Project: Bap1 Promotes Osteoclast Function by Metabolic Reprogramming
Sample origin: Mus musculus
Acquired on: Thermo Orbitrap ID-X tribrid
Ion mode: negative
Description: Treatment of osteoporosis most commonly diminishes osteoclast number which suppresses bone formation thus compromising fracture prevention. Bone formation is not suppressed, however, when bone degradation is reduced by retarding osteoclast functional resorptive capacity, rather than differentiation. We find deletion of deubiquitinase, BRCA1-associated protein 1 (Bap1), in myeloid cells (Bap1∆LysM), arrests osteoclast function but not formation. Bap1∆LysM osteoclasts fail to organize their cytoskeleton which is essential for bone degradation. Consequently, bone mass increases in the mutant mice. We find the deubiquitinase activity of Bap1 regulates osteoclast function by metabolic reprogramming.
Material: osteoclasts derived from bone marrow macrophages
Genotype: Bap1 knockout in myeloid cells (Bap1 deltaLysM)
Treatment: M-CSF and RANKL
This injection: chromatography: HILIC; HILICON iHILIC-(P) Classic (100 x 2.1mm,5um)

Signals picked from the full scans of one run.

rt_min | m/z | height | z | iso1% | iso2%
4.21 | 79.030 | 2.8e3 | - | - | -
4.21 | 138.020 | 2.7e3 | - | - | -
4.21 | 172.098 | 2.4e3 | - | - | -
4.21 | 175.072 | 2.3e3 | - | - | -
4.21 | 170.082 | 2.2e3 | - | - | -
4.21 | 169.063 | 2.0e3 | - | - | -
4.21 | 224.983 | 2.0e3 | - | - | -
4.21 | 148.052 | 1.8e3 | - | - | -
4.21 | 273.135 | 1.7e3 | - | - | -
4.21 | 243.088 | 1.6e3 | - | - | -
4.23 | 152.019 | 3.2e4 | - | - | -
4.23 | 75.009 | 2.3e4 | - | - | -
4.23 | 111.020 | 2.1e4 | - | - | -
4.23 | 279.053 | 1.7e4 | - | - | -
4.23 | 152.996 | 1.3e4 | - | - | -
4.23 | 191.056 | 1.0e4 | - | - | -
4.23 | 356.119 | 7.5e3 | - | - | -
4.23 | 305.055 | 6.3e3 | - | - | -
4.23 | 222.044 | 3.7e3 | - | - | -
4.23 | 797.439 | 2.9e3 | - | - | -
4.23 | 156.946 | 2.7e3 | - | - | -
4.23 | 382.173 | 2.4e3 | - | - | -
4.23 | 284.125 | 2.2e3 | - | - | -
4.23 | 151.051 | 2.1e3 | - | - | -
4.23 | 141.092 | 1.7e3 | - | - | -
4.23 | 263.089 | 1.7e3 | - | - | -
4.23 | 83.026 | 1.6e3 | - | - | -
4.23 | 99.009 | 1.5e3 | - | - | -
4.26 | 159.041 | 3.2e4 | - | - | -
4.26 | 95.980 | 2.7e4 | - | - | -
4.26 | 243.063 | 2.1e4 | - | - | -
4.26 | 117.019 | 1.6e4 | - | - | -
4.26 | 179.023 | 1.0e4 | - | - | -
4.26 | 396.099 | 9.6e3 | - | - | -
4.26 | 283.069 | 9.3e3 | - | - | -
4.26 | 253.047 | 9.3e3 | - | - | -
4.26 | 433.194 | 7.4e3 | - | - | -
4.26 | 316.981 | 7.2e3 | - | - | -
4.26 | 287.035 | 5.9e3 | - | - | -
4.26 | 184.062 | 3.4e3 | - | - | -
